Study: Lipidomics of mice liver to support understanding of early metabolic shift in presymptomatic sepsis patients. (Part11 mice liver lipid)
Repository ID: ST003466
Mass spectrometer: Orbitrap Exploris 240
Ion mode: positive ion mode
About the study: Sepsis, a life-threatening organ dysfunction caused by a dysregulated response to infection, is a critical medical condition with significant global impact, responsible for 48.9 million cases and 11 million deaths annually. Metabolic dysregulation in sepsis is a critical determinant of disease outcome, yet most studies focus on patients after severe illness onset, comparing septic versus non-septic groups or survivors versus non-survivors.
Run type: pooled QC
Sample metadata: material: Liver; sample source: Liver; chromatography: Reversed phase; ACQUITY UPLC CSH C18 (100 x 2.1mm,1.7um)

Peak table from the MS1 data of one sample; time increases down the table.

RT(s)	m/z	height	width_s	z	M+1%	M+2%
876	1131.331	1.4e6	4	1	102	66
876	1354.334	1.3e6	5	1	122	-
876	832.278	1.1e6	3	1	75	67
877	1262.369	4.4e6	5	1	96	88
877	1260.377	1.6e6	4	1	105	-
877	1130.332	1.2e6	4	-	-	-
877	1234.329	6.1e5	5	1	110	103
877	1248.343	4.7e5	10	1	107	100
877	684.626	3.7e5	3	-	-	-
878	662.645	3.6e5	3	-	-	-
878	1085.346	1.0e6	3	1	89	57
878	1084.344	8.7e5	3	-	-	-
879	636.629	3.2e6	4	1	47	9
879	658.611	3.2e6	4	1	44	13
879	1056.276	3.1e6	4	1	100	91
879	618.619	1.1e6	3	1	37	-
879	709.718	8.8e5	4	-	-	-
879	1220.343	7.2e5	15	-	-	-
879	674.585	4.8e5	3	-	-	-
880	1407.362	1.1e6	4	1	137	-
880	288.922	1.0e6	58	-	-	-
880	355.070	8.5e5	5	-	-	-
880	285.010	7.7e5	4	-	-	-
880	710.722	6.8e5	3	-	-	-
880	1380.421	5.2e5	7	1	115	-
880	446.121	5.0e5	3	-	-	-
880	1432.360	4.8e5	4	-	-	-
880	701.525	3.6e5	8	-	-	-
880	999.289	3.6e5	5	-	-	-
880	1444.640	2.9e6	4	-	-	-
880	1443.218	2.8e6	4	1	127	-
880	1442.169	2.4e6	4	1	124	-
880	1446.209	1.9e6	4	-	-	-
880	1446.637	1.6e6	4	-	-	-
880	1444.096	1.6e6	4	1	74	51
880	1412.371	1.3e6	8	-	-	-
880	1442.099	1.0e6	3	-	-	-
880	1331.455	9.5e5	4	1	111	78
880	1427.381	9.4e5	3	1	120	-
880	445.120	8.4e5	5	-	-	-
880	268.978	7.7e5	4	-	-	-
880	1330.458	6.2e5	3	-	-	-
880	361.224	5.2e5	3	-	-	-
880	360.975	4.8e5	3	2	69	-
880	360.859	4.7e5	4	-	-	-
880	360.608	4.3e5	4	-	-	-
880	361.108	4.0e5	5	-	-	-
880	388.254	3.7e5	6	-	-	-
880	484.384	3.7e5	14	-	-	-
881	1484.442	3.7e6	5	1	135	-
881	1463.327	2.6e6	4	1	113	-
881	1469.425	1.1e6	5	-	-	-
881	1483.423	1.0e6	5	-	-	-
881	1444.708	8.6e5	4	-	-	-
881	297.082	4.9e5	5	-	-	-
881	220.935	4.3e5	14	-	-	-
882	1416.278	3.1e6	33	-	-	-
882	1422.273	8.7e5	35	1	44	-
882	1457.417	5.0e5	5	1	98	80
882	1418.277	4.2e6	38	1	86	61
883	1413.374	1.2e6	14	1	108	85
883	879.745	6.3e5	5	2	155	-
884	1360.311	1.7e6	20	-	-	-
884	1201.410	9.1e5	4	1	86	62
884	1200.410	7.2e5	4	-	-	-
884	723.536	3.8e5	14	-	-	-
884	966.263	2.5e6	4	1	86	91
884	996.309	1.2e6	4	1	100	86
884	1172.375	5.7e5	3	1	99	94
885	1421.276	1.5e6	36	-	-	-
885	1065.427	7.9e5	3	1	68	41
885	1064.427	7.2e5	3	-	-	-
886	642.603	4.0e6	5	1	46	11
886	663.533	3.3e6	5	1	45	15
886	607.566	1.7e6	4	1	50	-
886	1272.130	1.2e6	3	1	82	34
886	1476.341	9.7e5	36	-	-	-
886	1472.337	8.7e5	12	-	-	-
886	847.293	8.7e5	4	1	70	39
886	846.292	8.3e5	4	-	-	-
886	715.545	5.5e5	4	-	-	-
886	670.634	5.2e5	4	-	-	-
886	1308.383	1.0e6	3	1	121	-
886	684.651	6.8e5	3	1	36	-
888	1487.263	4.7e5	11	1	100	-
889	1234.321	4.4e5	5	1	115	98
890	1486.260	5.2e5	7	-	-	-
890	1213.289	3.8e5	4	-	-	-
890	1290.421	4.6e6	3	1	104	102
890	1325.322	4.5e6	7	-	-	-
890	1369.184	3.7e6	3	1	116	82
890	1210.291	3.5e6	5	1	58	-
890	1305.432	2.5e6	3	1	95	66
890	1368.183	2.3e6	4	-	-	-
890	1304.431	1.9e6	3	-	-	-
890	1263.199	1.5e6	3	1	106	75
890	1160.185	1.5e6	3	1	95	65
890	1424.246	1.3e6	4	1	131	-
890	1159.182	1.2e6	3	-	-	-
890	1284.324	1.2e6	5	1	79	63
890	1249.236	1.1e6	3	1	121	97
890	1289.407	9.3e5	3	-	-	-
890	1303.422	9.2e5	3	-	-	-
890	299.062	8.7e5	6	-	-	-
890	1309.307	7.7e5	4	1	73	53
890	1249.355	6.1e5	3	-	-	-
890	1247.371	5.5e5	3	1	92	-
890	1177.211	5.0e5	3	1	68	-
890	1459.326	4.0e5	22	-	-	-
890	1489.256	3.8e5	5	-	-	-
890	565.603	3.6e5	3	-	-	-
890	777.233	3.6e5	44	-	-	-
890	227.449	3.5e5	3	-	-	-
891	1458.232	5.2e6	11	1	141	-
891	202.078	4.1e6	4	1	11	-
891	1327.320	1.6e6	7	1	51	25
891	1263.548	9.8e5	3	1	96	-
891	203.086	9.0e5	4	-	-	-
891	1185.308	8.7e5	3	1	107	-
891	1429.350	8.3e5	5	1	129	107
891	996.308	6.9e5	2	1	82	87
891	359.028	6.6e5	6	-	-	-
891	1264.640	5.4e5	3	-	-	-
891	638.692	4.5e5	3	-	-	-
891	268.978	4.3e5	5	-	-	-
891	992.263	4.1e5	4	2	97	-
891	1428.350	4.0e5	5	-	-	-
891	1308.307	4.0e5	6	-	-	-
891	1203.229	3.8e5	3	-	-	-
892	1322.323	4.2e6	7	-	-	-
892	1297.285	6.4e5	5	-	-	-
892	916.754	1.2e6	6	2	123	-
892	1204.347	7.2e5	4	1	107	-
892	768.726	5.9e5	3	2	67	-
892	355.070	5.2e5	7	-	-	-
892	767.727	4.5e5	3	-	-	-
892	1485.379	4.3e5	3	-	-	-
893	1278.332	2.8e6	4	1	114	-
893	1334.394	1.0e6	4	1	116	-
893	1036.341	7.4e5	3	1	104	96
893	916.254	6.4e5	5	-	-	-
893	1481.381	3.9e5	3	1	132	-
894	650.645	5.1e6	5	1	47	14
894	672.627	4.5e6	5	1	46	13
894	632.634	1.4e6	5	1	47	16
894	723.734	1.2e6	5	1	58	18
894	1404.473	4.9e5	3	1	102	-
894	688.601	4.9e5	6	1	52	-
895	964.338	3.7e6	3	-	-	-
895	965.339	3.6e6	3	1	90	49
895	1158.363	4.6e5	4	1	103	104
895	753.546	3.7e5	9	1	67	35
896	744.654	2.0e6	7	1	53	-
896	759.672	1.1e6	9	-	-	-
896	732.617	9.8e5	9	1	50	16
896	800.716	4.7e5	16	1	57	-
896	1336.248	4.0e5	5	1	98	83
896	788.678	4.0e5	6	1	64	-
897	1364.279	2.6e6	5	1	124	-
897	738.549	1.1e6	10	1	44	-
897	1147.327	2.6e6	5	1	93	59
897	1146.326	2.2e6	5	-	-	-
898	812.655	1.0e6	4	1	64	-
898	817.610	8.4e5	4	-	-	-
898	1454.329	8.3e5	17	-	-	-
898	833.583	6.5e5	4	-	-	-
898	1339.304	6.2e5	6	1	132	-
899	1398.266	3.1e6	16	1	129	-
899	1274.428	5.1e5	4	-	-	-
899	1275.430	6.8e5	4	1	93	76
900	1382.398	6.0e5	3	1	127	-
902	953.262	1.2e6	4	2	167	-
903	1040.282	1.5e6	4	1	88	88
903	1455.330	1.2e6	17	1	118	101
903	1138.443	6.9e5	3	1	105	105
903	1296.351	9.7e5	13	1	107	110
903	1353.418	4.9e5	3	-	-	-
903	1223.345	4.0e5	9	-	-	-
903	355.070	3.7e5	5	-	-	-
903	1405.260	3.7e5	19	1	61	-
904	817.610	3.7e6	5	1	62	21
904	1365.441	2.7e6	3	1	90	62
904	804.737	1.7e6	4	2	133	-
904	1364.436	1.6e6	5	-	-	-
904	1378.448	1.3e6	5	1	120	108
904	1337.201	7.5e5	3	1	114	81
904	1337.243	7.2e5	3	1	98	58
904	1260.328	6.7e5	3	1	93	52
904	1336.624	6.2e5	3	1	132	-
904	445.120	6.2e5	3	1	27	19
904	359.028	5.8e5	4	-	-	-
904	1336.200	5.4e5	3	-	-	-
904	299.062	5.3e5	5	-	-	-
904	1363.431	4.4e5	3	-	-	-
905	833.584	1.7e6	5	1	61	31
905	840.687	1.3e6	5	1	62	23
905	854.703	1.3e6	5	1	53	17
905	804.235	1.0e6	4	-	-	-
905	795.629	9.4e5	4	1	62	18
905	1337.581	6.8e5	3	1	81	59
905	203.086	4.8e5	5	-	-	-
905	920.312	4.8e5	4	1	85	73
905	868.717	1.4e6	5	1	67	27
905	1394.376	4.4e5	5	1	120	-
906	1340.303	1.7e6	15	1	64	51
906	1280.369	6.1e5	3	1	64	47
907	1352.345	1.6e6	3	1	127	-
907	1408.414	5.0e5	3	1	127	-
907	1278.363	4.2e5	4	1	107	-
908	1249.250	2.6e6	7	1	103	79
908	1248.250	2.1e6	7	-	-	-
909	1489.319	6.4e5	33	1	115	97
910	1054.297	4.8e6	4	1	100	92
910	1110.360	6.1e5	4	1	103	101
910	1445.945	4.6e5	5	1	83	42
911	1440.990	1.4e6	5	1	83	41
912	1038.356	2.1e6	4	1	96	92
912	990.273	1.3e6	4	2	181	-
912	746.659	3.6e5	9	-	-	-
913	1292.385	4.5e6	4	-	-	-
913	758.669	2.2e6	9	-	-	-
913	1471.960	2.1e6	5	1	82	37
913	1449.980	1.1e6	4	1	98	38
913	1349.448	6.2e5	3	1	105	80
913	1493.939	5.5e5	5	1	79	43
913	1348.448	4.2e5	4	-	-	-
915	841.246	4.7e6	3	2	163	-
915	1356.310	6.3e5	9	-	-	-
917	1452.465	9.3e5	5	1	134	-
917	1412.659	5.5e5	4	1	82	-
917	1411.201	5.0e5	4	1	119	88
917	1411.253	4.2e5	3	1	107	-
917	1412.614	3.7e5	3	-	-	-
917	1438.456	1.5e6	4	1	119	-
917	1212.464	7.1e5	3	1	100	97
917	1102.791	4.9e5	4	2	102	-
917	1488.320	4.6e5	21	-	-	-
917	1451.458	4.6e5	4	-	-	-
917	1493.022	4.0e5	5	1	76	-
918	1189.284	4.4e5	6	1	105	75
919	1115.299	8.5e5	4	1	102	63
919	1114.299	6.6e5	4	-	-	-
920	1426.370	8.7e5	3	1	133	-
921	1027.783	2.2e6	4	2	148	-
921	1027.283	1.1e6	4	-	-	-
924	1443.006	4.8e5	5	1	93	38
925	1366.404	2.5e6	3	1	124	-
925	1128.316	3.1e6	4	1	112	-
925	1184.378	5.4e5	4	1	109	-
926	1469.022	2.3e6	5	1	89	44
926	1473.976	8.2e5	5	1	88	40
927	1113.376	1.3e6	3	1	99	68
927	1112.375	1.1e6	3	-	-	-
928	1488.347	5.9e5	3	-	-	-
929	1064.292	1.0e6	4	2	206	-
931	1230.420	4.4e6	4	1	121	-
931	1286.483	4.9e5	4	1	123	-
933	1189.317	4.5e5	4	1	97	70
933	1188.314	3.7e5	4	-	-	-
934	873.694	5.6e5	5	1	66	29
935	868.739	1.0e6	5	1	67	25
935	889.670	4.2e5	5	1	62	26
936	1441.423	1.7e6	3	1	122	104
936	1440.422	1.2e6	3	-	-	-
937	899.710	6.2e5	6	1	66	21
937	894.755	1.1e6	5	1	66	31
937	915.685	5.0e5	5	1	53	-
938	1101.302	7.8e5	4	2	212	-
939	1202.335	2.0e6	4	1	113	-
939	944.770	1.4e6	4	1	74	31
939	949.726	7.9e5	4	1	68	25
939	965.700	7.4e5	4	1	72	33
939	1258.398	4.0e5	4	1	102	107
939	1471.037	4.7e5	5	1	81	48
940	1187.395	6.7e5	3	1	93	68
940	1186.394	5.6e5	4	-	-	-
943	1304.439	3.5e6	3	1	120	-
944	1361.503	5.0e5	3	1	121	88
944	1360.502	3.7e5	4	-	-	-
946	1138.312	6.0e5	5	2	213	-
947	920.770	7.8e5	5	1	67	-
947	925.726	4.9e5	5	1	65	24
947	941.700	4.6e5	5	-	-	-
949	844.739	8.8e5	7	1	57	21
949	849.694	5.6e5	7	1	61	20
949	825.761	3.7e5	4	2	112	-
951	891.684	1.1e6	6	1	60	23
951	870.755	2.8e6	6	1	59	23
951	875.710	1.8e6	6	1	58	19
951	1276.353	1.6e6	4	1	122	-
951	926.816	7.4e5	7	1	58	24
951	912.801	5.0e5	6	1	76	23
953	1175.320	4.3e5	3	2	226	-
953	1260.414	3.5e5	3	1	113	-
953	896.770	4.9e6	5	1	66	29
953	901.725	2.6e6	5	1	64	22
953	917.700	1.8e6	5	1	65	28
953	952.833	1.3e6	4	1	62	21
953	924.801	9.1e5	4	1	65	-
953	938.817	8.1e5	4	1	69	31
954	728.659	2.2e6	10	1	49	14
954	683.601	1.2e6	10	1	48	14
955	742.674	2.2e6	10	1	49	15
955	1378.458	1.8e6	3	1	132	-
955	721.553	1.7e6	10	1	44	14
955	1435.522	4.2e5	3	1	108	80
955	756.690	5.4e6	9	1	52	17
955	920.770	2.1e6	4	1	67	-
955	946.786	1.3e6	5	1	68	-
955	925.726	1.1e6	4	1	64	30
955	941.699	8.9e5	4	1	73	33
955	967.715	6.8e5	4	1	61	30
955	976.832	5.8e5	4	1	71	38
956	951.743	7.0e5	4	1	61	-
959	862.770	1.6e6	3	2	120	-
959	862.269	8.6e5	3	-	-	-
963	1350.372	1.1e6	3	1	128	-
963	896.770	9.2e5	5	1	63	-
963	922.786	8.6e5	5	1	71	37
963	901.725	5.8e5	4	1	66	-
963	927.742	5.5e5	5	1	65	23
963	917.700	4.4e5	4	1	61	-
963	768.708	4.2e5	9	1	47	-
963	943.716	4.1e5	5	1	68	-
965	1452.477	1.1e6	4	1	126	-
966	820.738	4.2e5	7	1	52	24
967	900.279	2.9e6	3	2	97	-
967	846.754	2.1e6	4	1	57	21
967	851.710	1.3e6	4	1	60	18
967	899.279	1.3e6	3	-	-	-
967	867.684	7.0e5	4	1	57	25
967	902.819	5.5e5	7	1	63	29
967	1249.840	4.8e5	4	2	154	-
969	877.725	4.4e6	5	1	61	20
969	893.700	2.8e6	5	1	57	24
969	903.741	3.3e6	5	1	61	21
969	928.832	3.1e6	4	1	58	23
969	914.817	1.4e6	5	1	66	23
969	901.803	8.6e5	3	-	-	-
970	954.848	2.1e6	4	1	70	26
970	919.715	2.0e6	5	1	68	30
970	940.833	1.0e6	5	1	72	31
970	926.816	9.8e5	5	1	66	-
972	922.785	6.3e5	4	1	62	-
972	927.742	4.0e5	5	1	66	-
973	1425.392	1.3e6	3	1	117	89
973	924.800	3.8e5	7	1	54	-
973	1424.391	8.6e5	4	-	-	-
975	1100.313	4.3e6	4	2	211	-
975	936.289	1.4e6	3	2	174	-
981	1137.321	2.6e6	4	2	217	-
981	834.754	9.6e5	4	1	54	20
981	850.728	4.6e5	4	1	51	-
982	829.799	1.4e6	4	1	55	16
982	885.861	4.8e5	5	1	61	23
983	973.298	9.9e5	4	2	189	-
983	796.739	7.6e5	7	1	51	19
983	801.694	4.7e5	6	1	52	18
984	869.699	3.7e5	6	1	65	26
985	848.770	1.3e6	5	1	58	21
985	853.726	7.8e5	5	1	59	16
985	904.831	7.1e5	5	1	50	23
985	874.786	5.2e6	4	1	65	23
985	879.741	3.1e6	4	1	57	20
985	930.848	2.4e6	4	1	60	22
985	895.715	1.7e6	4	1	70	25
985	921.731	1.1e6	5	1	58	29
985	916.833	1.0e6	4	1	65	23
986	900.801	3.0e6	5	1	61	-
986	905.757	1.7e6	5	1	66	19
986	956.864	1.3e6	5	1	73	25
986	928.833	5.5e5	4	1	57	-
986	942.848	5.2e5	5	1	77	37
988	1174.831	3.6e6	3	2	165	-
988	1174.331	1.5e6	4	-	-	-
990	1010.307	8.5e5	3	2	182	-
991	810.755	5.2e5	9	1	52	-
994	1211.340	1.0e6	3	2	225	-
996	1047.817	1.0e6	4	2	134	-
996	1047.317	4.8e5	4	-	-	-
999	1248.850	1.6e6	3	2	160	-
999	1248.349	6.1e5	3	-	-	-
1000	876.801	1.2e6	5	1	67	28
1000	932.864	6.5e5	5	1	65	29
1000	850.785	5.3e5	5	1	70	-
1001	824.770	9.9e5	5	1	60	19
1001	902.817	9.4e5	5	1	64	-
1001	881.757	8.0e5	5	1	63	18
1001	829.725	6.5e5	5	1	57	16
1001	880.833	5.1e5	5	1	63	24
1001	897.731	4.6e5	5	1	61	23
1001	958.879	4.3e5	5	1	61	26
1001	855.741	3.6e5	5	1	63	21
1002	907.772	5.9e5	5	1	62	24
1003	1084.325	3.6e5	4	2	191	-
1005	1285.860	1.1e6	3	2	153	-
1005	1285.359	4.0e5	3	-	-	-
1010	1322.869	6.2e5	3	2	190	-
1017	852.801	6.1e5	5	1	63	18
1018	857.757	3.6e5	5	1	57	22
